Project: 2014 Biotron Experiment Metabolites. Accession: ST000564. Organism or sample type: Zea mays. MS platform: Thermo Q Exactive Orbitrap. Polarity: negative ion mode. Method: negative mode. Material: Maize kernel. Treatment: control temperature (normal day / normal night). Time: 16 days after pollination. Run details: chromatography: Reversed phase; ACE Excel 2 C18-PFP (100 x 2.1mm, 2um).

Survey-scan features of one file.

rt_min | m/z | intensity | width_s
0.68 | 558.8842 | 2.4e5 | 1
0.68 | 284.9079 | 2.2e5 | 2
0.68 | 538.8883 | 2.2e5 | 1
0.68 | 444.9020 | 2.0e5 | 1
0.68 | 302.8736 | 1.9e5 | 2
0.68 | 304.8707 | 1.7e5 | 3
0.68 | 557.8863 | 1.7e5 | 1
0.68 | 316.8986 | 1.6e5 | 2
0.68 | 286.9048 | 1.4e5 | 2
0.68 | 539.8895 | 1.3e5 | 1
0.68 | 274.8792 | 1.1e5 | 3
0.68 | 303.9114 | 1.1e5 | 2
0.68 | 288.9031 | 1.1e5 | 2
0.68 | 306.8686 | 1.0e5 | 3
0.68 | 276.9132 | 9.7e4 | 4
0.68 | 276.8760 | 9.4e4 | 2
0.68 | 373.0588 | 9.4e4 | 2
0.68 | 173.9260 | 8.1e4 | 4
0.68 | 486.8779 | 6.4e4 | 1
0.68 | 584.8827 | 6.0e4 | 1
0.68 | 278.8741 | 5.2e4 | 1
0.68 | 235.9260 | 4.4e4 | 2
0.68 | 374.0601 | 4.3e4 | 1
0.69 | 154.9328 | 5.0e5 | 2
0.69 | 198.9226 | 3.6e5 | 2
0.69 | 508.8677 | 2.8e5 | 2
0.69 | 240.9242 | 2.7e5 | 2
0.69 | 156.9295 | 2.5e5 | 2
0.69 | 638.8232 | 2.4e5 | 1
0.69 | 110.9428 | 2.2e5 | 1
0.69 | 200.9194 | 1.9e5 | 2
0.69 | 259.0780 | 1.7e5 | 2
0.69 | 510.8649 | 1.3e5 | 1
0.69 | 354.9038 | 1.3e5 | 2
0.69 | 202.9183 | 1.3e5 | 2
0.69 | 112.9398 | 1.1e5 | 1
0.69 | 232.9108 | 9.0e4 | 2
0.69 | 238.9081 | 7.5e4 | 2
0.69 | 330.9204 | 7.4e4 | 2
0.69 | 372.8974 | 6.7e4 | 1
